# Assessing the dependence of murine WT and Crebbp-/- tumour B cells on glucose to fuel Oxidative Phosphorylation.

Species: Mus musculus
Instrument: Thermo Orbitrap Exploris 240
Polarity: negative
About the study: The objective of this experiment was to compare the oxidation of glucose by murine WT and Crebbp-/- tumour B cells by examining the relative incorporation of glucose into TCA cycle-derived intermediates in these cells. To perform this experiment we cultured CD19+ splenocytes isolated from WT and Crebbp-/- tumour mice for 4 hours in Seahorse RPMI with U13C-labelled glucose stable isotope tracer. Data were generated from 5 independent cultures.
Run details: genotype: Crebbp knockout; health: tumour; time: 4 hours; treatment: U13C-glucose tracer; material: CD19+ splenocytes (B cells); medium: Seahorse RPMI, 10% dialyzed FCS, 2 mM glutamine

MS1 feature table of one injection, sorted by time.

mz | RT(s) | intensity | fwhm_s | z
314.961 | 614 | 4.7e4 | 35 | -
186.965 | 614 | 4.3e4 | 11 | -
252.924 | 615 | 2.9e5 | 25 | -
234.914 | 615 | 2.0e5 | 27 | -
312.891 | 615 | 1.2e5 | 13 | -
330.902 | 615 | 1.1e5 | 13 | -
228.921 | 615 | 6.8e4 | 8 | -
428.016 | 615 | 1.4e5 | 104 | -
254.875 | 616 | 8.2e4 | 136 | -
272.883 | 617 | 5.4e5 | 7 | -
138.971 | 617 | 4.8e5 | 7 | -
195.906 | 617 | 3.5e5 | 7 | -
294.831 | 617 | 2.1e5 | 7 | -
350.860 | 617 | 1.5e5 | 5 | -
169.985 | 618 | 1.6e5 | 7 | -
166.975 | 618 | 6.6e4 | 8 | -
247.962 | 618 | 6.2e4 | 6 | -
294.906 | 618 | 4.1e4 | 112 | -
267.953 | 619 | 2.3e5 | 6 | -
264.942 | 619 | 1.2e5 | 7 | -
176.927 | 619 | 7.4e4 | 6 | -
330.892 | 619 | 6.6e4 | 37 | -
426.880 | 619 | 4.1e4 | 38 | -
196.885 | 620 | 4.3e5 | 4 | -
117.929 | 620 | 8.4e4 | 8 | -
428.838 | 620 | 6.3e4 | 12 | -
349.902 | 620 | 5.2e4 | 26 | -
247.057 | 620 | 4.9e4 | 8 | -
272.914 | 621 | 2.4e5 | 11 | -
236.893 | 621 | 9.6e4 | 8 | -
238.901 | 621 | 7.5e4 | 9 | -
332.881 | 621 | 6.1e4 | 11 | -
254.904 | 622 | 5.2e5 | 9 | -
216.919 | 622 | 3.5e5 | 9 | -
196.923 | 622 | 3.5e5 | 6 | -
98.956 | 622 | 3.3e5 | 10 | -
216.909 | 622 | 3.1e5 | 6 | -
308.048 | 622 | 2.7e5 | 9 | -
336.878 | 622 | 9.1e4 | 11 | -
175.937 | 622 | 8.3e4 | 13 | -
232.884 | 622 | 8.0e4 | 8 | -
406.025 | 622 | 7.3e4 | 8 | -
118.942 | 622 | 7.2e4 | 10 | -
196.932 | 622 | 7.1e4 | 8 | -
195.927 | 622 | 6.6e4 | 5 | -
97.960 | 622 | 6.6e4 | 8 | -
285.963 | 622 | 5.8e4 | 10 | -
330.861 | 622 | 5.1e4 | 12 | -
412.860 | 622 | 4.5e4 | 8 | -
334.870 | 622 | 4.4e4 | 8 | -
525.983 | 622 | 4.2e4 | 16 | -
336.868 | 622 | 4.1e4 | 6 | -
218.905 | 622 | 4.1e4 | 5 | -
176.917 | 622 | 3.8e4 | 5 | -
252.915 | 623 | 2.9e5 | 21 | -
314.896 | 623 | 1.7e5 | 9 | -
98.964 | 623 | 7.3e4 | 9 | -
434.853 | 623 | 6.9e4 | 34 | -
428.006 | 623 | 6.3e4 | 11 | -
288.987 | 623 | 5.3e4 | 12 | -
270.925 | 624 | 3.2e5 | 29 | -
348.903 | 624 | 2.9e5 | 39 | -
85.030 | 626 | 4.6e5 | 11 | 1
111.009 | 626 | 2.8e5 | 8 | 1
176.019 | 626 | 1.6e5 | 8 | -
132.029 | 626 | 5.1e4 | 7 | -
81.046 | 628 | 7.2e5 | 14 | -
350.900 | 631 | 4.9e4 | 38 | -
172.993 | 631 | 4.3e4 | 128 | -
390.981 | 631 | 4.0e4 | 38 | -
78.959 | 632 | 6.2e5 | 9 | -
442.017 | 633 | 4.7e5 | 16 | 1
482.961 | 633 | 3.4e5 | 21 | -
447.034 | 633 | 1.5e5 | 19 | 1
504.931 | 633 | 6.9e4 | 23 | -
640.140 | 633 | 4.9e4 | 8 | -
295.984 | 634 | 6.4e4 | 9 | -
509.947 | 634 | 6.0e4 | 20 | -
484.968 | 634 | 4.4e4 | 24 | -
539.994 | 634 | 3.8e4 | 16 | -
487.978 | 635 | 2.9e5 | 21 | 1
314.880 | 635 | 2.5e5 | 26 | -
374.847 | 635 | 3.8e4 | 17 | -
189.040 | 636 | 6.7e4 | 9 | -
165.058 | 637 | 9.0e4 | 30 | -
483.965 | 637 | 4.4e4 | 28 | -
255.913 | 637 | 3.7e4 | 29 | -
154.966 | 638 | 1.6e5 | 11 | -
174.947 | 639 | 7.6e5 | 18 | -
170.997 | 639 | 7.4e5 | 43 | -
610.090 | 639 | 4.7e4 | 10 | -
313.004 | 640 | 8.6e4 | 58 | -
118.952 | 641 | 1.6e5 | 179 | -
149.009 | 641 | 8.0e4 | 80 | -
311.169 | 641 | 7.2e4 | 152 | -
253.924 | 641 | 5.7e4 | 57 | -
80.965 | 642 | 7.9e5 | 8 | -
81.046 | 642 | 6.9e5 | 37 | -
175.946 | 642 | 4.4e4 | 52 | -
296.869 | 642 | 4.2e4 | 19 | -
272.883 | 643 | 6.8e5 | 5 | -
274.872 | 643 | 5.8e5 | 21 | -
197.895 | 643 | 1.8e5 | 13 | -
350.860 | 643 | 1.4e5 | 5 | -
192.911 | 643 | 1.4e5 | 8 | -
273.883 | 643 | 1.4e5 | 6 | -
275.872 | 643 | 9.4e4 | 25 | -
198.893 | 643 | 4.4e4 | 7 | -
126.905 | 645 | 6.2e4 | 194 | -
232.046 | 645 | 3.8e4 | 10 | -
461.160 | 645 | 3.7e4 | 147 | -
215.056 | 646 | 5.1e4 | 142 | -
136.962 | 647 | 9.2e4 | 175 | -
252.924 | 648 | 5.1e5 | 53 | -
328.920 | 648 | 1.1e5 | 9 | -
324.914 | 648 | 1.0e5 | 9 | -
193.026 | 648 | 9.8e4 | 16 | -
248.939 | 648 | 7.7e4 | 9 | -
390.868 | 648 | 4.9e4 | 27 | -
139.007 | 649 | 3.0e5 | 88 | -
326.916 | 649 | 1.1e5 | 9 | -
205.035 | 649 | 9.6e4 | 16 | -
250.942 | 649 | 7.7e4 | 9 | -
246.936 | 649 | 6.3e4 | 9 | -
325.916 | 649 | 5.1e4 | 8 | -
247.938 | 649 | 3.9e4 | 8 | -
80.965 | 649 | 8.1e5 | 7 | -
170.997 | 649 | 7.3e5 | 29 | -
234.914 | 649 | 3.6e5 | 53 | -
330.902 | 649 | 2.5e5 | 47 | -
348.912 | 649 | 1.1e5 | 48 | -
312.972 | 649 | 6.4e4 | 59 | -
294.880 | 649 | 3.9e4 | 39 | -
350.860 | 651 | 1.4e5 | 4 | -
408.879 | 651 | 5.3e4 | 36 | -
238.910 | 652 | 1.4e5 | 130 | -
165.019 | 652 | 1.2e5 | 217 | -
312.891 | 653 | 2.6e5 | 30 | -
147.030 | 653 | 8.8e4 | 92 | -
116.983 | 653 | 4.7e4 | 32 | -
313.891 | 653 | 4.0e4 | 43 | -
390.950 | 654 | 3.9e4 | 50 | -
426.889 | 656 | 5.0e4 | 33 | -
235.913 | 656 | 4.6e4 | 49 | -
198.954 | 657 | 4.4e4 | 191 | -
80.965 | 658 | 7.8e5 | 13 | -
173.009 | 658 | 2.6e5 | 22 | 1
294.868 | 658 | 4.4e4 | 91 | -
294.993 | 659 | 1.3e5 | 25 | -
165.058 | 659 | 7.9e4 | 7 | -
260.892 | 659 | 6.3e4 | 122 | -
372.971 | 659 | 5.1e4 | 19 | -
192.911 | 661 | 2.9e5 | 4 | -
350.860 | 661 | 2.1e5 | 4 | -
117.929 | 661 | 2.0e5 | 4 | -
273.883 | 661 | 1.9e5 | 4 | -
74.025 | 661 | 1.4e5 | 24 | -
196.903 | 661 | 1.3e5 | 4 | -
114.934 | 661 | 9.2e4 | 4 | -
274.880 | 661 | 7.1e4 | 4 | -
345.009 | 663 | 4.1e4 | 76 | -
194.030 | 664 | 2.3e5 | 61 | -
195.033 | 664 | 7.5e4 | 82 | -
152.927 | 665 | 1.0e5 | 179 | -
78.959 | 666 | 4.5e5 | 20 | -
481.977 | 666 | 7.2e4 | 35 | -
196.905 | 666 | 7.0e4 | 13 | -
136.950 | 666 | 6.8e4 | 141 | -
165.058 | 668 | 8.2e4 | 10 | -
248.023 | 669 | 4.2e4 | 13 | -
585.047 | 671 | 1.1e5 | 8 | -
158.944 | 671 | 1.1e5 | 148 | -
590.064 | 671 | 9.3e4 | 9 | -
165.058 | 672 | 7.7e4 | 8 | -
286.014 | 674 | 1.7e5 | 131 | -
111.009 | 675 | 2.0e5 | 62 | -
196.929 | 675 | 7.2e4 | 158 | -
80.965 | 675 | 7.9e5 | 9 | -
449.998 | 676 | 4.9e4 | 110 | -
117.929 | 683 | 5.7e5 | 4 | -
192.911 | 683 | 3.9e5 | 4 | -
273.883 | 683 | 3.0e5 | 4 | -
114.934 | 683 | 2.5e5 | 5 | -
350.860 | 683 | 2.4e5 | 4 | -
196.903 | 683 | 2.0e5 | 4 | -
118.927 | 683 | 1.4e5 | 8 | -
274.880 | 683 | 9.3e4 | 14 | -
78.959 | 686 | 3.5e5 | 6 | -
81.046 | 687 | 6.6e5 | 12 | -
192.911 | 688 | 3.1e5 | 4 | -
273.883 | 688 | 2.0e5 | 4 | -
350.860 | 688 | 1.8e5 | 4 | -
196.903 | 688 | 1.2e5 | 4 | -
196.904 | 688 | 7.8e4 | 6 | -
165.058 | 689 | 8.5e4 | 31 | -
272.883 | 692 | 7.6e5 | 4 | -
195.906 | 692 | 6.7e5 | 4 | -
192.911 | 692 | 2.1e5 | 4 | -
273.883 | 692 | 1.5e5 | 4 | -
350.860 | 692 | 1.1e5 | 4 | -
81.046 | 693 | 6.4e5 | 9 | -
78.959 | 693 | 3.2e5 | 4 | -
521.983 | 694 | 7.3e4 | 52 | -
307.995 | 695 | 7.8e4 | 105 | -
162.960 | 695 | 4.2e4 | 28 | -
78.959 | 698 | 3.1e5 | 5 | -
187.061 | 698 | 6.3e4 | 290 | -
74.025 | 700 | 1.3e5 | 54 | -
81.046 | 703 | 6.2e5 | 24 | -
411.090 | 703 | 4.8e4 | 91 | -
172.958 | 705 | 6.5e5 | 40 | -
176.942 | 706 | 1.0e5 | 128 | -
117.929 | 707 | 1.3e5 | 8 | -
192.920 | 708 | 1.6e5 | 240 | -
209.009 | 708 | 5.6e4 | 11 | -
78.959 | 709 | 3.0e5 | 25 | -
172.958 | 713 | 7.0e5 | 8 | -
272.992 | 713 | 4.9e4 | 14 | -
165.058 | 714 | 8.2e4 | 22 | -
192.911 | 715 | 4.1e5 | 4 | -
114.934 | 715 | 3.2e5 | 4 | -
273.883 | 715 | 2.6e5 | 4 | -
118.927 | 715 | 2.0e5 | 5 | -
350.860 | 715 | 1.8e5 | 5 | -
196.903 | 715 | 1.8e5 | 4 | -
118.918 | 715 | 7.4e4 | 4 | -
316.889 | 715 | 5.6e4 | 7 | -
347.987 | 716 | 3.8e4 | 95 | -
272.883 | 720 | 6.7e5 | 4 | -
273.883 | 720 | 1.4e5 | 4 | -
114.934 | 720 | 1.1e5 | 4 | -
196.903 | 720 | 1.0e5 | 4 | -
350.860 | 720 | 9.8e4 | 4 | -
196.905 | 720 | 6.0e4 | 5 | -
216.934 | 721 | 5.0e4 | 89 | -
80.965 | 722 | 7.7e5 | 5 | -
238.128 | 724 | 5.4e4 | 247 | -
80.965 | 725 | 7.0e5 | 4 | -
116.929 | 725 | 5.0e5 | 6 | -
80.965 | 729 | 7.5e5 | 7 | -
145.098 | 730 | 3.9e4 | 11 | -
377.142 | 731 | 4.6e4 | 232 | -
117.929 | 733 | 3.9e5 | 4 | -
192.911 | 733 | 3.3e5 | 4 | -
273.883 | 733 | 1.9e5 | 4 | -
114.934 | 733 | 1.8e5 | 4 | -
196.903 | 733 | 1.5e5 | 4 | -
350.860 | 733 | 1.4e5 | 5 | -
118.927 | 733 | 1.1e5 | 7 | -
80.965 | 736 | 7.4e5 | 9 | -
81.046 | 736 | 5.7e5 | 10 | -
112.937 | 737 | 7.0e4 | 9 | -
313.931 | 737 | 4.1e4 | 84 | -
266.038 | 738 | 4.4e4 | 191 | -
196.976 | 739 | 5.6e4 | 9 | -
227.092 | 740 | 3.8e4 | 318 | -
162.960 | 741 | 5.8e4 | 61 | -
91.022 | 742 | 4.4e5 | 5 | 1
73.030 | 742 | 4.3e5 | 12 | -
116.929 | 743 | 5.2e5 | 6 | -
83.025 | 743 | 3.8e4 | 11 | -
78.959 | 744 | 2.2e5 | 91 | -
235.954 | 745 | 7.5e4 | 104 | -
81.046 | 746 | 5.6e5 | 6 | -
258.891 | 746 | 7.0e4 | 103 | -
272.883 | 748 | 6.8e5 | 8 | -
91.022 | 748 | 4.2e5 | 4 | -
117.929 | 748 | 4.1e5 | 4 | -
192.911 | 748 | 3.2e5 | 8 | -
196.905 | 748 | 8.1e4 | 10 | -
350.860 | 750 | 7.1e4 | 7 | -
80.965 | 751 | 7.7e5 | 10 | -
123.946 | 752 | 4.4e5 | 7 | -
114.934 | 752 | 2.7e5 | 4 | -
273.883 | 752 | 1.7e5 | 6 | -
196.903 | 752 | 1.5e5 | 8 | -
118.927 | 752 | 1.4e5 | 7 | -
196.910 | 752 | 9.8e4 | 10 | -
118.918 | 752 | 9.6e4 | 5 | -
165.058 | 752 | 9.1e4 | 21 | -
196.895 | 752 | 5.8e4 | 8 | -
91.022 | 753 | 4.7e5 | 37 | 1
195.086 | 754 | 2.5e5 | 13 | 1
384.192 | 754 | 1.2e5 | 12 | -
271.081 | 754 | 1.0e5 | 12 | -
178.060 | 754 | 6.9e4 | 12 | -
362.148 | 754 | 5.5e4 | 12 | -
295.034 | 754 | 5.1e4 | 12 | -
73.030 | 755 | 4.4e5 | 64 | -
237.124 | 755 | 3.7e5 | 313 | -
239.140 | 755 | 1.9e5 | 319 | 1
131.083 | 755 | 1.8e5 | 11 | -
293.063 | 755 | 1.4e5 | 13 | -
173.957 | 755 | 1.1e5 | 144 | -
229.062 | 755 | 1.0e5 | 11 | -
235.079 | 755 | 9.6e4 | 12 | -
96.977 | 755 | 9.2e4 | 292 | -
315.045 | 755 | 6.1e4 | 13 | -
343.063 | 755 | 6.1e4 | 45 | -
369.198 | 755 | 5.9e4 | 7 | -
213.084 | 755 | 5.1e4 | 14 | -
81.046 | 756 | 5.7e5 | 10 | -
154.947 | 756 | 2.0e5 | 146 | -
201.077 | 756 | 4.4e4 | 244 | -
253.077 | 756 | 4.0e4 | 13 | -
74.025 | 757 | 1.3e5 | 53 | -
80.965 | 758 | 7.8e5 | 7 | -
117.929 | 758 | 2.5e5 | 4 | -
232.925 | 758 | 1.4e5 | 130 | -
81.046 | 762 | 5.5e5 | 16 | -
162.960 | 762 | 4.8e4 | 4 | -
174.955 | 763 | 7.3e4 | 140 | -
293.176 | 763 | 5.1e4 | 236 | -
195.906 | 767 | 5.9e5 | 4 | -
272.883 | 767 | 4.8e5 | 4 | -
117.929 | 767 | 2.1e5 | 4 | -
192.911 | 767 | 1.9e5 | 4 | -
273.883 | 767 | 9.4e4 | 4 | -
165.058 | 767 | 8.7e4 | 15 | -
114.934 | 767 | 8.4e4 | 4 | -
196.904 | 767 | 5.7e4 | 6 | -
80.965 | 768 | 7.5e5 | 26 | -
193.026 | 771 | 7.4e4 | 4 | -
580.258 | 773 | 1.0e5 | 270 | -
116.929 | 774 | 6.6e5 | 4 | -
195.906 | 776 | 7.5e5 | 4 | 1
272.883 | 776 | 7.0e5 | 4 | -
192.911 | 776 | 2.6e5 | 4 | -
273.883 | 776 | 1.2e5 | 4 | -
196.903 | 776 | 1.1e5 | 5 | -
196.904 | 776 | 4.5e4 | 6 | -
117.929 | 777 | 2.3e5 | 4 | -
114.934 | 777 | 9.2e4 | 4 | -
118.927 | 777 | 5.1e4 | 6 | -
191.020 | 782 | 7.2e5 | 4 | -
268.071 | 788 | 7.1e4 | 188 | -
162.960 | 788 | 6.4e4 | 48 | -
272.883 | 791 | 7.3e5 | 5 | -
117.929 | 791 | 4.6e5 | 5 | -
192.911 | 791 | 3.2e5 | 4 | -
114.934 | 791 | 2.2e5 | 5 | -
196.903 | 791 | 1.6e5 | 5 | -
273.883 | 791 | 1.3e5 | 5 | -
118.927 | 791 | 1.3e5 | 10 | -
350.860 | 791 | 8.7e4 | 8 | -
118.918 | 791 | 7.8e4 | 5 | -
80.965 | 792 | 7.4e5 | 28 | -
165.058 | 792 | 8.4e4 | 25 | -
193.026 | 794 | 5.6e4 | 14 | -
305.994 | 796 | 5.8e4 | 181 | -
74.025 | 798 | 1.1e5 | 10 | -
91.022 | 799 | 4.6e5 | 35 | -
81.046 | 800 | 5.1e5 | 23 | -
408.891 | 800 | 3.7e4 | 94 | -
74.994 | 804 | 1.3e5 | 257 | -
195.906 | 811 | 5.7e5 | 4 | 1
272.883 | 811 | 4.3e5 | 4 | -
117.929 | 811 | 2.4e5 | 4 | -
192.911 | 811 | 1.8e5 | 4 | -
114.934 | 811 | 1.1e5 | 4 | -
273.883 | 811 | 8.7e4 | 5 | -
196.903 | 811 | 8.1e4 | 5 | -
118.927 | 811 | 7.0e4 | 6 | -
81.046 | 812 | 5.1e5 | 24 | -
162.960 | 814 | 6.1e4 | 4 | -
240.022 | 814 | 5.6e4 | 203 | -
73.030 | 816 | 4.2e5 | 26 | -
74.025 | 816 | 1.2e5 | 7 | -
172.958 | 817 | 8.1e5 | 5 | -
188.954 | 818 | 4.7e4 | 127 | -
90.971 | 819 | 4.0e5 | 249 | -
193.026 | 821 | 3.9e4 | 15 | -
172.958 | 822 | 8.1e5 | 8 | -
162.960 | 822 | 6.9e4 | 13 | -
165.058 | 824 | 7.4e4 | 18 | 1
328.925 | 827 | 1.6e5 | 116 | -
74.025 | 829 | 1.2e5 | 8 | -
91.022 | 831 | 5.0e5 | 18 | -
406.902 | 833 | 1.3e5 | 68 | -
74.025 | 834 | 1.2e5 | 14 | -
80.965 | 837 | 7.3e5 | 27 | -
195.906 | 840 | 5.4e5 | 5 | -
73.030 | 840 | 4.0e5 | 5 | -
272.883 | 840 | 3.4e5 | 6 | -
117.929 | 840 | 2.7e5 | 5 | -
192.911 | 840 | 1.6e5 | 6 | -
114.934 | 840 | 1.1e5 | 5 | -
118.918 | 840 | 7.5e4 | 4 | -
165.058 | 840 | 6.9e4 | 17 | -
118.927 | 840 | 4.9e4 | 8 | -
196.903 | 842 | 7.4e4 | 7 | -
162.960 | 844 | 6.9e4 | 4 | -
172.958 | 845 | 7.0e5 | 8 | -
195.906 | 847 | 5.6e5 | 4 | -
272.883 | 847 | 3.3e5 | 4 | -
117.929 | 847 | 2.3e5 | 4 | -
192.911 | 847 | 1.9e5 | 4 | -
114.934 | 847 | 9.2e4 | 4 | -
196.903 | 847 | 7.5e4 | 7 | -
273.883 | 847 | 7.1e4 | 11 | -
